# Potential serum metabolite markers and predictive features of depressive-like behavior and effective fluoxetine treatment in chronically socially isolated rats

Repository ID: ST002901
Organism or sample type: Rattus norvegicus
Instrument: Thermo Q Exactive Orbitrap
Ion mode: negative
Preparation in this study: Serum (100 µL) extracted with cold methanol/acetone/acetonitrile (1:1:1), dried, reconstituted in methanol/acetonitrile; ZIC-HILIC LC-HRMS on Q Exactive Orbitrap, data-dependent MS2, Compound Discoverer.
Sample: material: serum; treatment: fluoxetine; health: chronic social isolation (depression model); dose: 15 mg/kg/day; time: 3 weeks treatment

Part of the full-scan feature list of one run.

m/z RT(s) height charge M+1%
132.869 446 2.9e5 - -
222.081 446 2.1e5 - -
231.932 446 1.9e5 - -
134.866 446 1.8e5 - -
164.040 446 1.6e5 - -
477.122 446 1.5e5 1 23
155.875 446 1.4e5 - -
197.809 446 1.4e5 - -
71.014 446 1.4e5 - -
162.841 446 1.1e5 - -
195.811 446 9.6e4 - -
168.982 446 9.2e4 - -
199.806 446 7.3e4 - -
322.096 446 6.8e4 - -
157.873 446 6.4e4 - -
187.862 446 4.0e4 - -
217.030 446 4.0e4 - -
186.046 446 2.9e4 - -
164.837 446 2.7e4 - -
141.869 446 2.7e4 - -
189.859 446 2.5e4 - -
143.036 446 2.1e4 - -
89.038 446 1.8e4 - -
189.932 446 1.8e4 - -
321.043 446 1.4e4 - -
113.037 446 1.1e4 - -
171.078 449 5.8e5 1 9
412.964 449 2.1e5 - -
206.977 449 1.7e5 2 13
431.098 449 1.7e5 - -
252.043 449 1.1e5 - -
80.915 449 1.1e5 - -
89.003 449 1.0e5 - -
624.262 449 9.2e4 - -
430.027 449 8.5e4 - -
199.997 449 7.9e4 - -
333.043 449 7.8e4 - -
333.007 449 6.2e4 - -
413.001 449 6.0e4 - -
144.104 449 5.3e4 - -
